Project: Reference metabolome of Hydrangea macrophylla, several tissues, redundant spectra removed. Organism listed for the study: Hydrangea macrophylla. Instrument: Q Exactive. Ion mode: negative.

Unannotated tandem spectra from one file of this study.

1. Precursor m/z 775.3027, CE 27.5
(59.012,282) | (69.033,268) | (71.013,180) | (89.023,199) | (93.033,76)
(97.028,330) | (101.023,111) | (113.023,68) | (119.034,89) | (123.044,68)
(149.060,118) | (167.070,48) | (179.055,33) | (193.050,297) | (373.114,1000)
(374.117,80)

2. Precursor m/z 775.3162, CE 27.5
(59.012,156) | (61.987,46) | (71.013,274) | (85.028,148) | (87.007,83)
(89.023,84) | (93.033,210) | (96.959,90) | (101.023,113) | (111.044,48)
(113.023,49) | (119.034,46) | (171.102,78) | (173.045,121) | (191.055,1000)
(199.097,116) | (201.113,58) | (207.102,160) | (209.118,199) | (225.113,148)
(227.129,51) | (397.134,218) | (415.145,147) | (597.240,93) | (601.304,70)
(605.225,47) | (623.255,108) | (624.261,46)

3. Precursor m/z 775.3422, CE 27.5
(79.956,30) | (96.959,1000)

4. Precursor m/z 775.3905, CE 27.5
(59.012,24) | (60.992,38) | (67.018,158) | (69.033,29) | (71.012,50)
(81.033,37) | (83.049,31) | (87.007,189) | (93.033,1000) | (99.007,22)
(105.033,28) | (109.028,29) | (111.044,119) | (133.028,141) | (134.036,20)
(135.044,57) | (137.023,24) | (155.034,23) | (173.045,358) | (177.018,43)
(178.026,26) | (179.034,21) | (191.055,109) | (215.055,33) | (351.072,72)
(775.390,679)

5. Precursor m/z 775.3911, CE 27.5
(59.012,27) | (60.992,51) | (67.018,140) | (69.033,39) | (71.013,55)
(81.033,31) | (83.049,29) | (87.007,175) | (93.033,1000) | (94.037,22)
(99.008,21) | (105.034,21) | (111.044,104) | (129.018,24) | (133.028,122)
(134.036,31) | (135.044,63) | (137.023,34) | (155.034,27) | (173.045,610)
(177.018,32) | (178.026,59) | (179.034,38) | (191.055,127) | (215.055,31)
(351.073,57) | (601.339,40) | (775.390,551)

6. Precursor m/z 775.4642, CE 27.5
(68.997,45) | (79.956,29) | (96.959,1000) | (101.023,71) | (155.034,30)
(613.213,27)

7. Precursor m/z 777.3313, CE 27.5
(59.013,163) | (61.987,109) | (71.012,308) | (85.028,156) | (87.007,101)
(89.023,130) | (93.033,255) | (96.959,164) | (101.023,111) | (109.029,43)
(113.023,44) | (135.044,59) | (171.101,52) | (173.045,169) | (191.055,1000)
(192.058,117) | (193.060,50) | (199.097,90) | (207.102,219) | (209.118,177)
(225.112,201) | (227.128,50) | (397.135,287) | (415.145,135) | (447.238,43)
(597.238,114) | (603.321,49) | (623.254,128)

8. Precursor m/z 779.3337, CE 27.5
(59.012,293) | (69.033,283) | (71.012,213) | (72.992,26) | (85.028,44)
(89.023,228) | (93.033,66) | (97.028,386) | (101.023,113) | (113.023,65)
(119.034,72) | (123.044,73) | (149.060,125) | (167.070,53) | (179.055,29)
(193.050,277) | (373.113,1000) | (374.116,69)

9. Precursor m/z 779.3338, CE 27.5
(58.004,25) | (59.012,367) | (69.033,328) | (69.900,30) | (71.012,265)
(72.992,27) | (85.028,56) | (89.023,246) | (93.033,86) | (97.028,565)
(101.023,133) | (105.033,25) | (113.023,94) | (119.034,96) | (119.049,28)
(121.028,44) | (123.044,114) | (135.044,30) | (137.023,24) | (141.019,31)
(147.044,32) | (149.060,141) | (163.039,29) | (167.071,51) | (179.055,33)
(193.050,282) | (373.114,1000) | (374.117,61)

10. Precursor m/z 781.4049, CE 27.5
(63.961,21) | (71.012,107) | (73.028,24) | (78.958,27) | (78.985,72)
(79.956,179) | (80.964,1000) | (85.028,26) | (87.007,32) | (94.980,231)
(97.028,25) | (101.023,32) | (106.979,45) | (122.975,43) | (125.023,43)
(134.975,68) | (148.990,71) | (152.985,78) | (164.985,192) | (206.996,46)
(225.007,325) | (255.232,43) | (537.272,20) | (763.394,102) | (764.392,26)
(781.404,937)

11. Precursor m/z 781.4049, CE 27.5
(63.961,26) | (71.012,108) | (73.028,29) | (78.958,31) | (78.985,90)
(79.956,211) | (80.964,1000) | (85.028,41) | (87.007,35) | (94.980,201)
(101.023,31) | (106.980,52) | (122.975,52) | (125.023,43) | (134.975,76)
(136.990,20) | (148.991,94) | (152.985,83) | (164.985,159) | (206.996,38)
(225.007,291) | (255.232,40) | (507.154,23) | (709.384,24) | (763.393,348)
(764.394,47) | (781.405,761)

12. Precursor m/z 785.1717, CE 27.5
(121.028,1000) | (122.032,28) | (165.018,26) | (181.065,23) | (191.034,24)
(209.045,647) | (210.048,29) | (225.055,30) | (313.072,44) | (401.087,101)

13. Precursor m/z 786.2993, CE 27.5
(71.013,148) | (85.028,138) | (88.039,118) | (93.033,286) | (114.019,258)
(119.049,184) | (127.050,233) | (128.034,127) | (131.036,111) | (134.060,187)
(135.044,277) | (163.039,132) | (173.045,197) | (181.050,265) | (187.050,143)
(191.055,1000) | (233.129,191) | (254.093,333) | (259.109,202) | (348.157,103)
(352.080,132) | (386.151,101) | (471.204,182) | (489.212,111) | (515.193,645)
(604.241,834) | (605.243,104) | (786.299,720)

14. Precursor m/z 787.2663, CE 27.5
(121.028,37) | (135.044,31) | (149.023,306) | (152.010,63) | (163.039,49)
(164.047,240) | (169.050,27) | (179.071,98) | (193.013,153) | (208.037,388)
(223.061,1000) | (224.064,42) | (385.114,237)

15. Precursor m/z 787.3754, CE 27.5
(59.012,147) | (67.018,24) | (68.997,410) | (69.033,174) | (71.013,113)
(85.028,30) | (89.023,115) | (95.013,338) | (96.959,82) | (101.023,796)
(113.023,39) | (119.034,45) | (123.044,28) | (155.034,1000) | (156.038,35)
(191.055,50) | (555.281,309) | (556.283,35) | (625.323,77) | (787.376,20)

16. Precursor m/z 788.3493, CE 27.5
(59.012,120) | (68.997,910) | (71.012,122) | (85.028,94) | (89.023,51)
(93.033,210) | (95.049,40) | (96.959,315) | (101.023,1000) | (107.049,73)
(127.039,39) | (133.028,52) | (135.044,65) | (155.034,85) | (173.044,58)
(191.055,433) | (209.117,69) | (251.165,38) | (287.165,51) | (289.181,51)
(305.175,59) | (404.173,49) | (506.255,59) | (576.258,49) | (752.325,105)
(770.339,360) | (771.332,76) | (788.347,351)

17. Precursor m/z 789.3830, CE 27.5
(59.012,298) | (61.987,352) | (71.013,326) | (78.958,218) | (79.956,152)
(85.028,144) | (93.033,266) | (96.959,465) | (109.065,280) | (127.900,128)
(152.995,153) | (171.102,140) | (173.045,240) | (175.040,133) | (191.056,890)
(197.118,281) | (207.102,904) | (209.117,666) | (225.113,340) | (253.093,389)
(289.182,448) | (291.196,329) | (307.191,297) | (309.208,1000) | (753.409,480)
(789.384,609)

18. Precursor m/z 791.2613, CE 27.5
(59.012,686) | (67.018,64) | (68.997,112) | (69.033,275) | (71.012,468)
(85.028,92) | (89.023,664) | (95.049,278) | (101.023,436) | (111.008,182)
(113.023,211) | (119.034,260) | (119.048,54) | (121.028,1000) | (123.044,185)
(127.039,108) | (139.003,137) | (143.034,69) | (147.044,55) | (149.023,40)
(161.044,85) | (165.055,188) | (179.056,532) | (179.071,111) | (223.061,441)
(371.098,478) | (372.101,42) | (403.124,341)

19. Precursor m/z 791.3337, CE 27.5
(121.028,28) | (135.044,20) | (149.023,267) | (152.011,53) | (163.039,45)
(164.047,208) | (169.050,31) | (179.070,73) | (193.014,133) | (208.037,329)
(223.061,1000) | (224.064,45) | (385.114,308) | (386.116,20)

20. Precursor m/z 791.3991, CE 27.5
(59.012,119) | (61.987,222) | (70.009,283) | (71.013,191) | (85.028,98)
(93.033,395) | (94.963,72) | (96.959,338) | (121.029,83) | (133.029,201)
(135.044,237) | (142.132,80) | (154.121,76) | (171.102,258) | (173.044,203)
(187.076,78) | (191.055,864) | (197.118,121) | (209.117,1000) | (215.054,84)
(227.128,307) | (253.093,256) | (291.196,156) | (309.207,639) | (351.071,315)
(611.542,92) | (660.390,86) | (791.401,429)

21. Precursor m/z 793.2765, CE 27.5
(59.012,686) | (67.017,54) | (68.997,105) | (69.033,289) | (71.012,425)
(85.028,75) | (89.023,713) | (95.049,314) | (101.023,416) | (111.008,171)
(113.023,183) | (119.034,299) | (121.028,1000) | (122.032,67) | (123.044,227)
(127.039,83) | (139.003,149) | (143.034,69) | (161.045,85) | (165.055,191)
(179.056,526) | (179.071,107) | (181.049,65) | (191.056,56) | (223.061,444)
(371.098,502) | (372.101,51) | (403.124,385)

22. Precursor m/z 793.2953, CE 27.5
(73.028,28) | (99.925,100) | (116.927,1000) | (116.971,96) | (117.018,50)
(117.927,47)

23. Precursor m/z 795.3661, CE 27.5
(57.033,44) | (59.013,199) | (69.033,44) | (71.012,189) | (83.049,38)
(85.028,77) | (87.007,63) | (89.023,106) | (93.033,102) | (96.959,57)
(97.065,145) | (101.023,135) | (113.024,55) | (119.034,38) | (123.080,79)
(125.096,1000) | (126.099,34) | (135.044,74) | (155.034,32) | (173.045,55)
(187.097,770) | (188.100,38) | (191.055,298) | (209.118,290) | (221.066,38)
(585.238,101) | (777.354,37) | (795.365,798)

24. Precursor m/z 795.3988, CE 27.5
(59.012,1000) | (71.013,27) | (89.023,20) | (141.016,589) | (255.233,64)
(337.236,46) | (397.135,108) | (419.118,22) | (437.126,44) | (675.358,26)

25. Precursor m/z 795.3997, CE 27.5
(59.012,1000) | (71.012,22) | (101.023,21) | (141.016,655) | (255.233,76)
(337.236,51) | (397.135,118) | (415.145,21) | (419.117,28) | (437.127,41)
(653.373,21) | (675.356,34)

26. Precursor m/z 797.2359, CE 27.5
(59.012,1000) | (69.033,664) | (71.012,917) | (72.992,117) | (73.028,185)
(85.028,349) | (89.023,763) | (93.034,214) | (95.049,173) | (97.028,708)
(101.023,810) | (107.049,467) | (111.044,128) | (113.023,467) | (119.034,360)
(119.049,119) | (121.028,139) | (123.044,186) | (137.023,130) | (137.060,272)
(139.039,187) | (157.049,122) | (163.039,130) | (181.049,317) | (183.029,103)
(193.050,250) | (199.061,395) | (373.114,534)

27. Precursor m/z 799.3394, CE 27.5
(57.033,972) | (59.013,934) | (71.013,130) | (73.028,23) | (81.033,32)
(83.013,23) | (85.028,73) | (87.007,25) | (93.033,58) | (96.959,70)
(99.044,1000) | (100.047,40) | (101.023,312) | (113.023,42) | (123.044,24)
(125.023,568) | (143.034,66) | (155.034,23) | (161.045,40) | (173.044,42)
(191.055,247) | (209.117,22) | (269.105,108) | (311.078,38) | (311.113,209)
(351.144,40) | (413.145,314) | (414.149,39)

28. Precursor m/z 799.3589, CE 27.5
(59.012,284) | (71.012,1000) | (73.028,69) | (85.028,82) | (87.008,75)
(89.023,205) | (96.959,62) | (97.028,82) | (101.023,182) | (109.065,243)
(113.023,99) | (119.034,76) | (125.023,44) | (161.045,44) | (163.112,135)
(171.101,79) | (181.122,54) | (191.055,109) | (201.112,65) | (207.102,674)
(211.076,46) | (225.113,521) | (235.081,66) | (243.124,53) | (397.135,235)
(415.145,188) | (623.254,330) | (624.263,98)

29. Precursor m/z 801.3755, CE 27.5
(59.012,345) | (71.012,1000) | (73.028,66) | (85.028,104) | (87.007,68)
(89.023,281) | (93.033,55) | (96.959,80) | (97.028,68) | (101.023,227)
(109.065,305) | (113.023,84) | (119.034,89) | (161.045,67) | (163.112,160)
(171.101,91) | (179.055,54) | (181.123,80) | (191.055,207) | (201.112,106)
(207.102,709) | (209.117,81) | (225.112,565) | (235.082,57) | (397.133,244)
(415.145,206) | (623.255,361) | (624.261,113)

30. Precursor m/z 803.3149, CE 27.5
(59.012,262) | (68.997,167) | (71.013,189) | (85.028,84) | (89.023,140)
(93.033,59) | (95.012,123) | (96.959,562) | (101.023,370) | (113.023,74)
(119.033,55) | (122.060,68) | (123.044,115) | (134.060,199) | (155.034,387)
(191.055,258) | (213.103,142) | (239.118,72) | (241.134,71) | (285.124,212)
(358.155,75) | (400.165,61) | (471.148,54) | (571.274,54) | (727.296,61)
(771.287,1000) | (772.290,151) | (803.311,162)
